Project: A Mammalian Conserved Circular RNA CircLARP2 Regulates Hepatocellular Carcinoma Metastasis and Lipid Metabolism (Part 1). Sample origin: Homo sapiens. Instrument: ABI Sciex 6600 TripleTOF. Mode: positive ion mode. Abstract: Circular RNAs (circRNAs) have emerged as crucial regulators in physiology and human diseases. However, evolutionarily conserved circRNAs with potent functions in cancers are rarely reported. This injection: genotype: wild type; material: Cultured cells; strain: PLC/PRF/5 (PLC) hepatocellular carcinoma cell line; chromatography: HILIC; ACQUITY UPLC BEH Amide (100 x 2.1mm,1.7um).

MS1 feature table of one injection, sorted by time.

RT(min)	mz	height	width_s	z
7.40	259.112	4.6e3	17	-
7.40	346.992	4.4e3	12	-
7.40	425.203	4.3e3	8	-
7.40	449.235	4.3e3	7	-
7.40	282.116	4.2e3	26	-
7.40	292.111	3.7e3	7	-
7.40	551.142	3.7e3	4	-
7.40	439.215	2.7e3	5	-
7.40	444.089	2.6e3	2	-
7.40	626.311	2.5e3	4	1
7.40	250.053	2.3e3	6	-
7.42	264.038	1.1e4	4	-
7.42	426.044	9.5e3	16	-
7.42	574.301	6.4e3	10	3
7.42	449.229	4.2e3	11	-
7.42	376.167	3.9e3	6	-
7.42	268.102	2.6e3	5	-
7.43	343.233	1.7e4	8	-
7.43	285.118	1.5e4	8	1
7.43	511.093	1.3e4	4	1
7.43	387.194	9.2e3	8	-
7.43	365.137	5.0e3	10	-
7.43	296.118	4.6e3	6	-
7.43	111.073	4.2e3	9	-
7.43	250.092	4.0e3	9	-
7.43	833.459	3.9e3	3	3
7.43	652.048	3.7e3	8	-
7.43	786.414	3.6e3	4	-
7.43	779.416	3.1e3	9	-
7.43	345.139	2.9e3	15	-
7.43	808.394	2.6e3	9	-
7.43	95.060	2.6e3	8	-
7.43	575.298	2.4e3	20	-
7.44	410.225	1.2e4	6	2
7.44	285.116	9.8e3	10	1
7.44	742.287	5.8e3	4	-
7.45	641.234	1.2e4	5	-
7.45	619.251	8.0e3	4	1
7.45	682.335	5.7e3	11	1
7.45	720.298	5.0e3	4	-
7.45	682.003	4.8e3	11	3
7.45	300.047	4.4e3	14	-
7.45	657.213	3.8e3	4	-
7.45	355.154	3.5e3	6	-
7.45	93.044	3.4e3	11	-
7.45	974.468	3.1e3	6	-
7.45	451.237	3.1e3	6	-
7.45	465.226	2.6e3	7	-
7.45	218.146	2.4e3	6	-
7.45	520.255	2.3e3	7	-
7.46	370.050	1.6e4	5	-
7.46	818.376	1.2e4	4	1
7.46	175.118	8.6e3	8	-
7.46	157.060	6.9e3	47	-
7.46	320.031	4.9e3	6	-
7.46	574.964	4.4e3	7	-
7.46	289.160	3.6e3	7	-
7.46	564.043	3.5e3	7	-
7.46	94.988	3.2e3	19	-
7.46	418.227	3.1e3	4	-
7.46	820.398	2.8e3	4	-
7.46	870.385	2.7e3	5	3
7.46	807.399	2.6e3	8	-
7.46	683.006	2.5e3	10	3
7.46	345.212	2.5e3	6	-
7.46	974.802	2.4e3	5	-
7.48	134.044	6.5e3	4	-
7.48	83.060	4.7e3	10	-
7.48	544.306	4.6e3	5	-
7.48	677.321	3.7e3	5	-
7.48	206.053	3.4e3	4	-
7.48	862.733	3.4e3	6	3
7.48	870.396	3.4e3	6	3
7.48	1017.481	3.0e3	4	-
7.48	981.459	2.8e3	4	3
7.48	519.253	2.6e3	5	-
7.48	232.138	2.5e3	3	-
7.49	191.065	1.1e4	4	-
7.49	399.142	1.1e4	8	1
7.49	271.103	9.4e3	8	1
7.49	819.883	3.8e3	4	-
7.49	345.247	3.4e3	7	-
7.49	173.056	3.4e3	3	-
7.49	752.369	3.2e3	3	-
7.49	431.231	3.0e3	6	-
7.49	447.066	2.7e3	3	-
7.49	554.298	2.5e3	17	-
7.50	314.084	1.3e4	3	-
7.50	637.129	6.1e3	3	1
7.50	318.175	3.7e3	10	-
7.50	682.671	3.6e3	11	-
7.50	149.024	3.1e3	20	-
7.50	576.997	3.0e3	3	-
7.50	275.093	2.8e3	4	-
7.50	375.198	2.3e3	5	-
7.51	173.020	7.7e3	13	-
7.51	362.012	5.2e3	4	-
7.51	647.109	5.0e3	3	-
7.51	329.039	4.6e3	5	-
7.51	736.721	4.1e3	3	3
7.51	351.697	3.7e3	4	-
7.51	1094.093	3.1e3	3	-
7.51	541.273	2.9e3	24	-
7.51	916.399	2.9e3	4	1
7.51	499.113	2.7e3	4	-
7.51	195.002	2.5e3	6	-
7.52	98.984	1.5e4	13	-
7.52	292.102	5.8e3	6	-
7.52	329.144	4.8e3	39	-
7.52	332.190	3.8e3	17	-
7.52	359.153	3.6e3	4	-
7.52	667.326	3.1e3	9	-
7.52	412.081	2.9e3	4	-
7.52	517.120	2.8e3	3	-
7.52	501.586	2.7e3	7	-
7.52	342.068	2.4e3	16	-
7.53	942.102	6.2e3	4	1
7.53	271.037	5.9e3	6	-
7.53	214.016	4.4e3	5	-
7.53	598.833	4.3e3	6	-
7.53	1003.169	3.0e3	5	-
7.53	533.772	2.8e3	21	-
7.53	574.969	2.7e3	12	-
7.53	171.096	2.5e3	8	-
7.53	362.153	2.4e3	3	-
7.54	510.120	1.7e4	5	1
7.54	243.040	6.0e3	6	-
7.54	740.060	2.4e3	6	3
7.54	927.443	2.3e3	8	2
7.54	261.053	2.3e3	6	-
7.56	567.059	1.8e4	5	1
7.56	366.137	1.6e4	4	1
7.56	138.053	1.6e4	6	1
7.56	298.112	1.5e4	6	1
7.56	589.041	1.3e4	6	1
7.56	274.970	1.1e4	4	-
7.56	292.981	1.1e4	6	-
7.56	144.064	7.7e3	12	-
7.56	830.986	5.6e3	6	1
7.56	205.085	5.3e3	19	-
7.56	826.033	4.7e3	4	-
7.56	442.963	3.7e3	7	-
7.56	310.109	2.4e3	9	-
7.56	598.584	2.3e3	6	2
7.56	605.011	2.3e3	6	-
7.57	97.027	1.1e4	8	-
7.57	616.041	9.4e3	5	1
7.57	528.189	6.2e3	4	1
7.57	227.065	4.6e3	8	-
7.57	778.091	4.6e3	5	-
7.57	382.098	3.1e3	11	-
7.57	739.396	2.5e3	6	-
7.58	194.031	1.4e4	5	-
7.58	469.102	9.3e3	5	1
7.58	290.020	5.8e3	5	-
7.58	90.054	5.6e3	5	-
7.58	749.275	5.0e3	4	-
7.58	456.205	3.7e3	6	-
7.58	662.084	2.8e3	5	-
7.58	211.389	2.5e3	6	-
7.58	536.078	2.2e3	8	-
7.59	213.043	2.0e4	8	1
7.59	559.102	9.9e3	5	-
7.59	216.012	7.7e3	7	-
7.59	195.016	7.5e3	5	-
7.59	149.022	2.9e3	43	-
7.59	638.019	2.8e3	7	-
7.59	125.000	2.4e3	18	-
7.59	513.091	2.3e3	4	-
7.60	148.060	1.9e4	4	-
7.60	729.040	6.7e3	8	-
7.60	371.263	6.6e3	9	-
7.60	279.684	3.8e3	16	-
7.60	264.105	3.7e3	16	-
7.60	574.295	2.9e3	18	-
7.60	800.077	2.8e3	6	1
7.60	394.126	2.6e3	4	-
7.60	611.021	2.6e3	9	-
7.60	327.052	2.5e3	4	-
7.60	183.506	2.3e3	13	-
7.61	515.195	6.2e3	4	1
7.61	259.127	5.8e3	7	1
7.61	812.829	3.8e3	4	2
7.61	589.278	3.4e3	4	-
7.61	350.154	2.9e3	4	1
7.61	852.969	2.8e3	6	-
7.61	364.700	2.6e3	12	-
7.63	532.769	8.8e3	19	2
7.63	327.078	7.0e3	4	-
7.63	172.059	4.5e3	4	-
7.63	293.097	3.7e3	9	-
7.63	315.057	3.6e3	13	-
7.63	631.784	2.8e3	4	2
7.64	783.885	2.3e3	5	2
7.65	404.091	5.3e3	5	-
7.65	524.275	4.8e3	15	2
7.65	370.047	4.7e3	10	-
7.65	859.272	4.1e3	4	-
7.65	638.295	3.8e3	5	3
7.65	513.097	2.8e3	5	-
